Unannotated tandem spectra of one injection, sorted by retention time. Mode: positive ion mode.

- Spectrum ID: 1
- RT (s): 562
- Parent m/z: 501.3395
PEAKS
501.339:1.00
499.355:0.11
477.354:0.09
461.207:0.08
459.240:0.15
445.263:0.10
341.233:0.10
340.286:0.15
337.254:0.09
310.151:0.08
287.066:0.09
274.138:0.09
241.109:0.10
237.257:0.10
217.149:0.08
195.000:0.09
187.141:0.10
174.087:0.09
161.125:0.10
160.061:0.09
152.158:0.09
148.117:0.09

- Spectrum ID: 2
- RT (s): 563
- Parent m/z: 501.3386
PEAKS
501.339:1.00
499.335:0.13
461.257:0.07
426.279:0.06
383.237:0.09
354.298:0.07
343.161:0.07
300.137:0.07
296.217:0.06
259.064:0.06
232.097:0.06
224.088:0.09
215.097:0.07
202.013:0.09
184.006:0.06
175.150:0.06
171.118:0.06
151.149:0.07
149.133:0.09
140.065:0.07
129.069:0.09
120.967:0.06

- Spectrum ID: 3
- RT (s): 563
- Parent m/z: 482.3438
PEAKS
482.341:0.33
478.226:0.12
397.262:0.15
341.280:0.16
339.281:0.14
333.249:0.11
311.256:0.11
308.289:0.16
304.117:0.11
260.149:0.13
232.135:0.16
229.146:0.11
205.111:0.13
191.106:0.12
184.066:0.48
166.055:0.21
165.087:1.00
139.104:0.11
124.993:0.18
104.106:0.38
97.099:0.14
95.081:0.17

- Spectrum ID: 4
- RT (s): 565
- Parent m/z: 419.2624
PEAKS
419.262:1.00
417.246:0.31
403.267:0.15
401.249:0.18
399.305:0.17
377.167:0.13
359.241:0.26
343.204:0.13
283.099:0.12
248.093:0.12
227.977:0.12
215.172:0.13
213.161:0.12
211.101:0.12
195.166:0.12
187.158:0.14
165.084:0.12
153.051:0.14
151.065:0.14
146.051:0.12
145.099:0.13
135.112:0.21

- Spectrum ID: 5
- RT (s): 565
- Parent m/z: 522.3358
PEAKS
522.334:0.10
504.327:0.04
479.297:0.03
421.201:0.03
340.277:0.04
339.273:0.08
297.151:0.03
258.101:0.03
245.139:0.06
240.084:0.03
206.052:0.03
203.132:0.04
185.069:0.06
184.067:1.00
166.056:0.03
165.084:0.03
159.110:0.04
141.121:0.03
128.106:0.05
124.996:0.11
105.105:0.03
104.105:0.19

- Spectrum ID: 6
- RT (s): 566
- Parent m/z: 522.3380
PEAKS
522.336:0.15
505.338:0.03
504.329:0.06
340.272:0.06
339.277:0.08
291.185:0.03
272.022:0.03
258.103:0.04
247.067:0.03
246.151:0.03
245.141:0.06
195.002:0.03
187.000:0.04
185.068:0.09
184.067:1.00
128.106:0.04
124.998:0.06
121.097:0.03
104.104:0.16
100.964:0.03
95.083:0.03
62.020:0.03

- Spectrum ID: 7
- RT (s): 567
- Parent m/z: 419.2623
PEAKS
419.262:1.00
417.302:0.10
417.254:0.12
399.322:0.10
398.253:0.10
359.241:0.16
317.237:0.12
309.233:0.16
281.079:0.17
237.074:0.11
227.170:0.11
190.965:0.10
187.136:0.10
177.089:0.11
173.130:0.11
168.086:0.10
165.084:0.16
147.112:0.17
147.081:0.11
120.100:0.10
119.080:0.10
107.082:0.15

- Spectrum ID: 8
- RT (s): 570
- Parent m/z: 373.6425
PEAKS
282.130:0.50
264.118:0.17
252.118:1.00
250.122:0.22
243.113:0.24
242.123:0.20
241.113:0.35
235.112:0.12
234.106:0.20
231.113:0.26
229.119:0.15
227.101:0.12
223.114:0.13
222.106:0.40
214.095:0.12
202.100:0.13
184.035:0.20
183.029:0.27
142.029:0.28
141.020:0.38
123.042:0.30
109.062:0.22

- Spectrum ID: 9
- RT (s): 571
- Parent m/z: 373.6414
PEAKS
282.130:0.57
264.115:0.24
252.116:1.00
245.104:0.18
243.113:0.31
242.123:0.24
234.103:0.22
233.108:0.31
223.112:0.17
222.108:0.72
215.102:0.37
208.092:0.18
183.026:0.30
163.105:0.24
159.112:0.20
142.029:0.27
141.021:0.43
123.040:0.29
119.080:0.19
109.060:0.31
108.042:0.23
97.063:0.29

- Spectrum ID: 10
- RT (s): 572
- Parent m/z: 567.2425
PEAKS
567.241:1.00
565.360:0.04
565.221:0.08
550.223:0.04
549.232:0.05
540.254:0.10
539.247:0.12
523.212:0.05
521.236:0.07
511.253:0.04
495.216:0.06
479.191:0.05
466.220:0.05
463.206:0.05
439.221:0.05
395.204:0.05
362.195:0.04
294.201:0.06
293.221:0.05
293.192:0.07
176.152:0.04
137.056:0.06

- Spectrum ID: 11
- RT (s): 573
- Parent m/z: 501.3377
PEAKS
501.338:1.00
499.354:0.11
487.112:0.03
486.126:0.03
470.304:0.03
459.233:0.03
410.488:0.03
407.186:0.03
407.176:0.03
398.313:0.03
393.653:0.03
385.243:0.03
348.158:0.03
301.126:0.03
298.170:0.03
290.199:0.03
189.153:0.03
187.143:0.05
148.989:0.03
136.071:0.03
123.043:0.03
95.024:0.03

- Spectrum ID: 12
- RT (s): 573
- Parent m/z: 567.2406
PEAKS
567.243:1.00
551.838:0.05
549.225:0.09
540.268:0.05
539.254:0.17
533.226:0.05
524.228:0.09
523.219:0.06
522.239:0.06
521.218:0.05
512.269:0.06
509.311:0.06
495.217:0.06
494.247:0.05
421.200:0.07
405.249:0.05
340.255:0.06
294.206:0.09
257.096:0.06
251.161:0.06
199.103:0.05
194.123:0.05

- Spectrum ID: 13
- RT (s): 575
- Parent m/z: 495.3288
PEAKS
495.330:1.00
451.333:0.25
437.320:0.24
410.327:0.23
261.175:0.22
221.183:0.29
215.171:0.38
203.174:0.69
201.158:0.76
189.156:0.57
187.146:0.25
165.087:0.28
163.144:0.50
163.115:0.22
161.131:0.21
159.109:0.30
137.126:0.26
135.113:0.56
133.097:0.24
124.117:0.22
121.100:0.30
109.098:0.30

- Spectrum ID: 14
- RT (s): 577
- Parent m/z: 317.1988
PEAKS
315.180:0.15
309.131:0.19
291.108:0.24
273.095:0.15
247.144:0.40
247.065:0.15
241.142:0.13
234.160:0.30
227.108:0.15
225.150:1.00
224.141:0.17
216.141:0.25
204.179:0.19
189.158:0.48
149.081:0.19
147.111:0.28
133.098:0.13
131.081:0.17
119.046:0.13
109.096:0.23
106.055:0.14
97.990:0.16

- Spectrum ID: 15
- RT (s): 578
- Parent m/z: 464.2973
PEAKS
464.294:0.19
462.277:0.12
446.303:0.12
446.273:0.12
383.279:0.11
327.172:0.17
310.297:0.24
293.293:0.22
292.289:1.00
285.068:0.12
282.176:0.12
210.213:0.13
196.081:0.11
191.101:0.12
189.119:0.14
187.141:0.14
155.005:0.14
151.074:0.17
149.130:0.11
145.094:0.13
135.113:0.15
127.022:0.11

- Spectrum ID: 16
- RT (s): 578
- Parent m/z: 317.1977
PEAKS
299.189:0.25
285.203:0.17
247.150:0.37
241.083:0.21
234.156:0.26
232.140:0.27
228.133:0.18
225.151:1.00
217.110:0.25
216.146:0.49
203.140:0.20
192.110:0.26
191.097:0.19
190.112:0.24
189.158:0.19
161.128:0.18
135.112:0.17
133.096:0.20
119.084:0.29
109.097:0.21
107.083:0.17
95.082:0.27

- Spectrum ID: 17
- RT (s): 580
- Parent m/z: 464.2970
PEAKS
457.265:0.17
390.261:0.19
379.262:0.16
372.192:0.19
327.175:0.18
310.300:0.36
293.296:0.21
292.287:1.00
259.050:0.16
193.047:0.18
190.126:0.17
189.125:0.26
186.091:0.18
185.121:0.16
177.081:0.18
167.076:0.21
166.081:0.17
165.087:0.37
149.090:0.34
125.005:0.17
102.061:0.17
66.058:0.19

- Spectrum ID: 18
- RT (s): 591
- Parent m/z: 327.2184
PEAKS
327.218:1.00
325.206:0.19
292.149:0.07
277.226:0.07
255.114:0.07
226.015:0.07
212.872:0.07
209.141:0.07
203.132:0.07
201.165:0.07
195.074:0.07
191.138:0.07
163.108:0.07
159.082:0.09
155.133:0.07
140.022:0.07
139.055:0.07
139.031:0.07
139.015:0.12
117.072:0.07
105.068:0.13
62.920:0.07

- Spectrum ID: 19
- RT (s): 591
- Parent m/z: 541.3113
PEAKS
541.311:1.00
524.345:0.10
476.340:0.12
475.323:0.27
469.262:0.14
451.259:0.16
448.230:0.09
434.248:0.13
433.251:0.16
415.237:0.15
327.219:0.09
264.059:0.12
263.059:0.29
230.125:0.09
229.094:0.17
227.084:0.14
214.109:0.15
213.108:0.61
211.156:0.09
209.073:0.19
191.111:0.10
49.910:0.09

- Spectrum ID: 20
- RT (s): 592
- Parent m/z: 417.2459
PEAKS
417.244:1.00
383.314:0.22
357.232:0.20
341.273:0.19
323.261:0.24
299.045:0.16
259.197:0.13
245.220:0.15
215.165:0.22
211.141:0.14
203.172:0.21
201.160:0.14
177.089:0.28
175.140:0.22
163.071:0.24
159.112:0.13
149.126:0.21
147.111:0.28
137.056:0.71
133.099:0.22
105.050:0.12
95.082:0.14

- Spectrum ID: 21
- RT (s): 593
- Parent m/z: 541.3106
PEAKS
541.312:1.00
478.851:0.10
476.329:0.22
475.325:0.29
469.267:0.12
469.230:0.12
461.256:0.10
451.252:0.12
433.254:0.09
415.238:0.20
397.224:0.12
379.317:0.09
360.142:0.10
325.162:0.10
271.197:0.09
268.118:0.10
265.055:0.11
263.061:0.20
229.096:0.10
227.081:0.23
213.106:0.60
197.085:0.10

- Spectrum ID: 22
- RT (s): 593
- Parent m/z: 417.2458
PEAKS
417.246:1.00
415.290:0.11
358.233:0.13
357.226:0.19
339.225:0.14
323.260:0.12
316.215:0.09
315.215:0.09
191.106:0.12
177.083:0.25
175.145:0.12
163.141:0.14
163.069:0.12
161.128:0.13
159.112:0.12
147.111:0.15
145.094:0.10
137.055:0.27
135.110:0.20
119.081:0.10
109.100:0.13
107.083:0.13

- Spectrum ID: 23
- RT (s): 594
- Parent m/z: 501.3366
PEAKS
501.337:1.00
499.336:0.24
498.336:0.11
483.318:0.09
482.406:0.08
470.303:0.09
465.359:0.08
408.307:0.07
384.692:0.07
376.248:0.12
313.289:0.07
312.109:0.08
270.006:0.07
198.112:0.08
183.066:0.08
167.008:0.07
162.034:0.08
159.107:0.07
149.104:0.07
131.081:0.12
125.895:0.07
101.061:0.07

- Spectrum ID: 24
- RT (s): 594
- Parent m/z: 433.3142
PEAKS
382.231:0.08
353.185:0.10
289.204:0.18
283.232:0.09
275.146:0.10
273.206:0.11
272.201:0.13
271.195:1.00
257.134:0.09
255.196:0.11
254.188:0.19
253.186:0.46
189.153:0.09
177.087:0.13
175.143:0.11
173.127:0.12
171.114:0.11
163.067:0.13
161.126:0.19
159.114:0.11
147.110:0.17
137.054:0.09

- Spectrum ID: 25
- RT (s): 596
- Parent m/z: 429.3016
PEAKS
429.301:1.00
393.321:0.13
378.024:0.14
304.140:0.12
289.205:0.42
287.185:0.19
284.156:0.12
274.067:0.12
271.198:0.30
253.186:0.13
235.160:0.12
201.160:0.14
198.031:0.12
187.143:0.12
161.122:0.27
150.131:0.19
150.097:0.13
149.092:0.69
147.110:0.17
125.089:0.12
115.034:0.31
109.095:0.18

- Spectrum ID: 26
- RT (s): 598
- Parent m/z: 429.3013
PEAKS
429.304:0.30
381.661:0.05
289.206:0.07
287.190:0.07
271.197:0.10
257.113:0.06
253.185:0.05
240.035:0.05
217.151:0.06
191.103:0.07
173.128:0.07
172.882:0.06
163.102:0.07
161.125:0.10
161.091:0.06
151.071:0.15
150.096:0.20
149.091:1.00
145.101:0.05
121.099:0.10
115.033:0.09
105.068:0.07

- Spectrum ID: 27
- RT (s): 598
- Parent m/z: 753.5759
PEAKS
361.287:0.05
360.285:0.27
359.282:1.00
342.275:0.06
341.271:0.20
324.265:0.04
323.262:0.13
277.206:0.04
263.190:0.10
249.175:0.10
245.217:0.07
237.177:0.05
223.162:0.05
209.146:0.09
205.151:0.05
195.131:0.12
191.173:0.05
181.117:0.06
177.158:0.08
163.142:0.13
149.128:0.15
135.113:0.09

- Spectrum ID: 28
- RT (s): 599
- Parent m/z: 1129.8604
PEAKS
753.575:0.02
361.287:0.04
360.285:0.28
359.282:1.00
342.275:0.04
341.272:0.15
323.261:0.06
277.205:0.02
263.191:0.03
249.175:0.04
245.217:0.03
237.176:0.02
223.160:0.03
209.147:0.03
195.131:0.04
191.173:0.02
177.157:0.03
169.117:0.03
163.142:0.03
149.128:0.04
137.127:0.02
135.113:0.02

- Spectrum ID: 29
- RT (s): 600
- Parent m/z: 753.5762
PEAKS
360.284:0.33
359.282:1.00
342.274:0.07
341.271:0.19
323.261:0.15
277.206:0.05
263.191:0.10
249.175:0.12
245.216:0.06
235.161:0.06
223.161:0.06
209.145:0.09
205.150:0.05
203.173:0.06
195.131:0.16
189.156:0.05
177.157:0.10
169.116:0.05
163.142:0.13
149.128:0.14
135.113:0.10
121.097:0.05

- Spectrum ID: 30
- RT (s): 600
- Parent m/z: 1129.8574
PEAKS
361.288:0.04
360.285:0.26
359.282:1.00
342.274:0.04
341.272:0.15
323.261:0.06
263.192:0.04
249.176:0.03
245.217:0.03
237.175:0.02
235.161:0.02
223.162:0.03
209.146:0.03
205.188:0.02
195.131:0.04
191.173:0.02
181.116:0.02
177.158:0.04
169.116:0.04
163.141:0.02
149.127:0.05
135.112:0.02

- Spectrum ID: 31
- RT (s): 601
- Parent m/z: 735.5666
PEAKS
360.286:0.27
359.281:1.00
342.278:0.10
341.269:0.17
324.269:0.12
323.262:0.17
277.203:0.08
245.222:0.08
235.164:0.08
231.202:0.08
209.146:0.08
195.131:0.18
191.172:0.08
181.115:0.14
177.158:0.13
175.143:0.07
163.142:0.17
161.125:0.07
149.128:0.21
147.112:0.08
135.113:0.19
121.098:0.10

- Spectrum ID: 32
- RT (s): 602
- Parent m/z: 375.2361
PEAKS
375.237:1.00
373.250:0.14
359.276:0.11
337.163:0.13
287.111:0.12
283.084:0.11
233.188:0.11
223.241:0.13
223.158:0.12
210.962:0.13
183.119:0.13
170.088:0.14
153.090:0.12
151.141:0.14
151.106:0.12
151.067:0.15
149.095:0.16
149.051:0.12
135.096:0.13
124.077:0.11
91.055:0.12
78.932:0.11

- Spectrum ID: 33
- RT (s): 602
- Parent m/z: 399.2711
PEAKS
360.280:0.33
359.279:1.00
324.264:0.30
323.261:0.54
249.174:0.26
213.155:0.40
209.144:0.25
203.170:0.28
195.130:0.35
187.140:0.34
177.156:0.44
177.120:0.27
163.143:0.60
161.126:0.32
159.110:0.33
151.109:0.36
149.127:0.77
135.113:0.84
121.098:0.39
109.097:0.48
107.083:0.53
95.083:0.38

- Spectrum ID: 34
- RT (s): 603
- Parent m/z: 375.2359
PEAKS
375.235:1.00
353.182:0.09
347.237:0.19
335.178:0.09
301.121:0.09
276.141:0.08
263.825:0.09
229.154:0.11
226.086:0.09
207.174:0.08
203.165:0.08
201.159:0.12
186.090:0.08
185.126:0.09
161.144:0.09
136.923:0.08
136.117:0.08
134.104:0.08
119.076:0.08
117.087:0.09
91.055:0.16
86.969:0.08

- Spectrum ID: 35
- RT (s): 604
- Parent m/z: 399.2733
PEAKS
360.284:0.29
359.279:0.89
323.261:1.00
263.193:0.29
213.155:0.38
209.146:0.26
203.174:0.32
201.156:0.36
195.128:0.47
187.141:0.26
175.143:0.47
163.143:0.58
161.128:0.52
159.110:0.35
149.126:0.74
145.096:0.37
135.112:0.88
133.095:0.40
121.097:0.76
109.097:0.37
107.082:0.83
95.083:0.36

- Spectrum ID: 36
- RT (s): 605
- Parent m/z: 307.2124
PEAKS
281.181:0.13
261.063:0.12
231.202:0.12
205.119:0.12
196.086:0.15
185.125:0.14
180.093:0.14
176.008:0.12
157.097:0.18
154.960:0.14
149.125:0.17
149.091:1.00
145.093:0.13
137.943:0.14
137.053:0.25
133.097:0.16
131.081:0.16
122.103:0.14
121.098:0.18
119.085:0.13
109.097:0.21
91.055:0.13

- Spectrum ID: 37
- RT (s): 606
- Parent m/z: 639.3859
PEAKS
639.383:1.00
637.379:0.06
622.576:0.05
574.477:0.05
364.208:0.05
363.201:0.32
359.199:0.06
351.246:0.05
343.211:0.09
341.189:0.11
327.223:0.11
320.220:0.10
319.208:0.16
317.204:0.05
313.263:0.06
310.165:0.05
307.213:0.08
301.129:0.06
235.087:0.05
166.086:0.05
134.095:0.06
119.085:0.09

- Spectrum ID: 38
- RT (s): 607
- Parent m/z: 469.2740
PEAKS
467.283:0.05
369.293:0.05
323.293:0.04
321.264:0.04
313.085:0.03
284.064:0.04
263.191:0.05
229.037:0.06
218.115:0.05
217.153:0.03
211.028:0.03
203.173:0.04
187.143:0.05
173.127:0.04
173.015:0.12
161.081:0.03
156.009:0.07
155.005:1.00
153.036:0.04
140.064:0.05
119.082:0.04
98.981:0.33

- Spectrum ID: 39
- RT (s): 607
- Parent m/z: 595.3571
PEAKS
595.358:1.00
551.249:0.04
509.314:0.04
471.248:0.04
470.245:0.04
328.207:0.05
321.232:0.06
320.216:0.09
319.213:0.85
317.196:0.07
312.110:0.04
308.221:0.04
302.134:0.06
301.130:0.42
280.226:0.06
279.226:0.05
266.177:0.06
199.089:0.05
180.097:0.05
168.973:0.04
166.082:0.05
113.059:0.04

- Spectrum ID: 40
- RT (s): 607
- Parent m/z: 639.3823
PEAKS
639.383:1.00
365.120:0.06
364.210:0.07
363.198:0.33
361.247:0.07
359.267:0.09
359.204:0.07
357.216:0.06
346.179:0.06
345.182:0.08
344.216:0.05
341.191:0.07
327.215:0.06
320.208:0.05
319.209:0.19
313.250:0.06
307.211:0.05
301.130:0.18
285.258:0.05
249.135:0.06
149.123:0.07
124.119:0.06

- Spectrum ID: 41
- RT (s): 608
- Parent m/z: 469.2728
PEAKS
469.279:0.04
466.270:0.04
421.253:0.04
415.238:0.03
413.191:0.03
411.184:0.03
321.258:0.03
296.218:0.03
229.035:0.15
217.116:0.04
202.013:0.03
173.018:0.13
163.143:0.04
157.207:0.03
157.011:0.03
156.006:0.07
155.005:1.00
151.069:0.03
143.089:0.03
135.110:0.04
98.982:0.29
97.112:0.03

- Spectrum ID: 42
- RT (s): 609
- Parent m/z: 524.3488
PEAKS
524.346:0.20
507.343:0.03
506.343:0.10
414.195:0.03
354.285:0.03
342.306:0.04
341.340:0.03
341.288:0.14
340.285:0.03
267.252:0.03
258.098:0.06
245.046:0.03
199.034:0.04
185.068:0.05
184.067:1.00
181.016:0.02
165.085:0.04
155.005:0.04
124.994:0.10
109.095:0.03
106.044:0.03
104.104:0.15

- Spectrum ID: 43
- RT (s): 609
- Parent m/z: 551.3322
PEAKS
551.333:1.00
538.230:0.05
536.238:0.05
535.242:0.11
526.268:0.10
525.266:0.25
510.239:0.12
509.236:0.16
482.237:0.06
481.242:0.07
480.235:0.04
465.205:0.11
454.248:0.06
453.250:0.09
437.209:0.05
409.221:0.05
407.161:0.04
385.697:0.04
257.151:0.06
231.123:0.04
209.142:0.05
120.082:0.04

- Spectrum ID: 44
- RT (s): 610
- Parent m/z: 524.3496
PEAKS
524.349:0.30
521.280:0.05
506.334:0.08
433.246:0.04
393.126:0.03
342.290:0.06
341.289:0.21
339.273:0.04
258.094:0.04
186.117:0.04
186.072:0.04
185.071:0.07
184.066:1.00
166.056:0.05
165.080:0.03
139.033:0.04
135.114:0.03
124.996:0.06
120.075:0.04
109.100:0.04
104.103:0.18
98.981:0.08

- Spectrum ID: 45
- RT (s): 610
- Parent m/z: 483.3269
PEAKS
483.322:0.61
437.322:0.29
313.258:0.57
261.176:0.24
248.160:0.35
247.155:0.26
233.145:0.62
203.172:0.28
191.172:0.49
188.143:0.29
187.140:1.00
185.123:0.20
173.126:0.56
161.125:0.68
155.005:0.44
147.110:0.25
135.115:0.20
134.095:0.21
119.081:0.23
107.083:0.21
105.067:0.24
98.978:0.23

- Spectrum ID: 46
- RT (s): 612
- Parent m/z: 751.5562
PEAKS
376.277:0.14
375.274:0.33
360.279:0.05
359.280:0.17
358.268:0.24
357.265:1.00
341.269:0.06
340.258:0.08
339.253:0.32
321.247:0.04
249.178:0.05
247.157:0.04
209.146:0.03
207.131:0.04
195.129:0.07
175.142:0.04
161.126:0.12
149.127:0.04
147.110:0.06
135.111:0.09
133.095:0.04
121.099:0.03

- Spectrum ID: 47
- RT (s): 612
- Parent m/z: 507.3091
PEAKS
507.308:1.00
505.325:0.05
488.312:0.05
454.847:0.04
447.253:0.06
447.193:0.04
431.228:0.07
425.238:0.05
421.193:0.08
377.211:0.04
339.272:0.20
337.255:0.08
248.218:0.05
200.095:0.07
195.000:0.04
185.124:0.06
155.062:0.06
140.063:0.05
133.086:0.05
132.095:0.09
118.106:0.04
111.039:0.05

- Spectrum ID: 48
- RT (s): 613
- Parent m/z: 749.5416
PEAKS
376.277:0.07
375.274:0.27
359.276:0.05
358.268:0.29
357.265:1.00
340.258:0.08
339.255:0.35
321.244:0.06
275.189:0.03
243.202:0.03
229.151:0.05
221.142:0.03
219.167:0.04
207.129:0.04
195.129:0.04
189.156:0.03
181.114:0.04
175.141:0.06
161.126:0.07
149.127:0.05
147.110:0.08
135.112:0.09

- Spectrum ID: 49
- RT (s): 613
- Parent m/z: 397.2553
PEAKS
397.254:1.00
359.279:0.17
353.188:0.09
323.264:0.12
230.196:0.09
213.161:0.09
203.169:0.09
175.141:0.09
167.102:0.09
163.142:0.14
161.124:0.19
149.128:0.10
149.091:0.10
147.109:0.10
143.083:0.09
135.113:0.21
135.075:0.10
131.085:0.09
121.097:0.10
119.083:0.15
109.095:0.13
95.083:0.26

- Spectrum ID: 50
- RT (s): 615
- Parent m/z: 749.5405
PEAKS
376.278:0.05
375.273:0.25
359.275:0.06
358.268:0.30
357.264:1.00
340.258:0.07
339.254:0.28
321.244:0.06
275.186:0.03
235.157:0.03
229.149:0.03
215.172:0.04
209.147:0.04
203.133:0.03
201.156:0.04
195.130:0.04
181.114:0.03
175.141:0.08
161.125:0.10
149.126:0.05
147.111:0.06
135.113:0.11

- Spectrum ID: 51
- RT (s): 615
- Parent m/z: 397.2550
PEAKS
397.253:1.00
395.220:0.21
359.283:0.33
355.182:0.16
323.264:0.19
249.177:0.25
215.168:0.23
213.150:0.22
203.170:0.17
189.151:0.15
175.141:0.27
163.143:0.38
161.126:0.17
151.070:0.19
149.127:0.20
147.115:0.26
135.113:0.35
135.078:0.30
133.097:0.29
109.096:0.21
107.082:0.20
105.066:0.21

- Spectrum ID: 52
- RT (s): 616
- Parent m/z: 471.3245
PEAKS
471.319:0.25
468.315:0.05
449.202:0.05
430.205:0.04
429.185:0.05
412.184:0.05
406.680:0.04
391.756:0.04
338.276:0.04
313.130:0.04
301.141:0.04
229.036:0.05
205.146:0.05
201.153:0.04
181.094:0.06
173.014:0.07
155.004:1.00
140.066:0.04
133.098:0.04
133.077:0.05
98.981:0.26
91.051:0.04

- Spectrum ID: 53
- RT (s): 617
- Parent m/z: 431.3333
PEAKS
429.300:0.67
366.291:0.08
311.281:0.06
289.204:0.36
271.195:0.14
253.182:0.07
205.114:0.10
192.099:0.06
191.099:0.36
179.105:0.06
177.121:0.05
165.087:0.06
163.106:0.06
161.127:0.30
159.107:0.06
152.072:0.08
151.069:1.00
149.092:0.20
147.111:0.06
143.077:0.06
105.065:0.06
93.065:0.07

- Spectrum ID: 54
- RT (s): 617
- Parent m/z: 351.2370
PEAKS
351.233:1.00
321.187:0.11
311.160:0.13
289.235:0.11
283.146:0.11
266.148:0.12
212.196:0.10
185.134:0.12
185.115:0.10
161.121:0.10
159.119:0.13
151.064:0.12
143.074:0.13
139.958:0.11
139.131:0.11
135.116:0.11
124.083:0.10
112.961:0.11
110.077:0.14
109.095:0.11
107.080:0.12
98.974:0.12

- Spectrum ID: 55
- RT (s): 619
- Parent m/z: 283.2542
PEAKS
247.232:0.15
191.172:0.20
177.156:0.23
167.135:0.19
163.141:0.43
153.121:0.25
149.126:0.79
139.106:0.31
136.115:0.13
135.112:1.00
125.092:0.25
123.112:0.12
121.097:0.68
111.113:0.15
111.076:0.25
109.098:0.44
107.082:0.76
105.066:0.13
97.099:0.24
97.062:0.30
95.083:0.43
93.067:0.36

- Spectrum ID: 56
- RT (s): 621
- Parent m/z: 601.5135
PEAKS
284.254:0.25
283.253:0.86
266.245:0.21
265.243:1.00
248.235:0.14
247.232:0.83
209.181:0.11
199.161:0.12
195.166:0.14
191.171:0.12
185.146:0.11
181.151:0.16
177.156:0.16
171.131:0.10
167.136:0.18
163.142:0.19
153.121:0.20
149.127:0.22
139.107:0.17
135.112:0.19
125.092:0.11
121.097:0.10

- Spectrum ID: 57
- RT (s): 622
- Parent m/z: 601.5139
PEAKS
284.254:0.22
283.253:0.91
266.245:0.19
265.243:1.00
248.235:0.13
247.232:0.75
213.176:0.10
209.181:0.10
199.161:0.11
195.166:0.13
191.171:0.11
185.146:0.11
181.151:0.15
177.156:0.14
171.131:0.10
167.136:0.18
163.141:0.18
153.122:0.18
149.127:0.20
139.106:0.17
135.112:0.16
125.092:0.10

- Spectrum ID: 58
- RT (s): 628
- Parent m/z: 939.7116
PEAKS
643.453:0.01
642.469:0.02
641.465:0.08
641.355:0.02
640.462:0.41
639.460:1.00
638.444:0.02
637.442:0.02
376.228:0.03
375.226:0.14
358.219:0.07
357.216:0.40
355.202:0.01
341.201:0.02
340.209:0.05
339.206:0.21
321.197:0.02

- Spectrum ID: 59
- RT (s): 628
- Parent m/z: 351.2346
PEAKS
351.236:0.14
349.257:0.39
307.206:0.06
294.196:0.08
293.196:0.36
180.140:0.14
179.168:0.07
179.135:1.00
151.107:0.12
149.122:0.07
145.095:0.11
137.091:0.07
135.079:0.06
124.076:0.06
123.075:0.37
121.091:0.14
111.075:0.07
109.061:0.14
107.083:0.09
105.043:0.07
95.098:0.06
95.048:0.06

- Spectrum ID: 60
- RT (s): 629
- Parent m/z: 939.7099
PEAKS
643.450:0.02
642.468:0.02
641.462:0.12
641.351:0.02
640.460:0.44
639.458:1.00
638.443:0.02
637.437:0.04
376.228:0.03
375.224:0.14
373.206:0.01
361.203:0.01
359.222:0.02
358.218:0.08
357.215:0.40
355.193:0.01
341.197:0.01
340.209:0.06
339.205:0.21
337.188:0.02
323.237:0.01
321.197:0.02

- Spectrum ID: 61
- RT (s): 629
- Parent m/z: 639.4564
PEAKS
639.456:0.19
376.229:0.15
375.224:0.30
359.231:0.10
358.215:0.25
357.215:1.00
355.196:0.06
343.206:0.09
341.193:0.09
340.204:0.14
339.259:0.10
339.204:0.72
338.258:0.16
337.255:0.69
336.242:0.08
335.237:0.08
324.240:0.13
323.238:0.33
322.195:0.06
321.280:0.07
321.195:0.22
291.182:0.05

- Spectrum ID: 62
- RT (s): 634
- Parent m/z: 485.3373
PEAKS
485.339:1.00
483.284:0.05
423.335:0.03
392.199:0.03
339.205:0.04
322.265:0.12
321.263:0.23
315.275:0.04
313.259:0.06
233.143:0.03
223.165:0.03
209.077:0.02
208.087:0.05
189.162:0.04
188.115:0.02
187.065:0.05
163.082:0.03
155.005:0.07
148.060:0.02
145.093:0.03
122.107:0.03
112.050:0.02

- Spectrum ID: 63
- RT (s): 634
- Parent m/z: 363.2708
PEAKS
363.269:1.00
361.354:0.15
361.222:0.17
357.204:0.23
339.207:0.15
323.238:0.15
321.196:0.23
269.294:0.13
245.081:0.12
205.160:0.14
190.162:0.12
178.117:0.15
164.144:0.13
163.142:0.17
149.135:0.15
146.095:0.12
119.074:0.12
111.109:0.11
109.099:0.17
107.082:0.12
105.000:0.12
97.101:0.12

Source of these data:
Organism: Homo sapiens
Mass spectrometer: maXis
Study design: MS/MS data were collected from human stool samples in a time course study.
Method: maXis instrument, MS/MS
Material: stool
Study: Human Stool Study from Human Stool
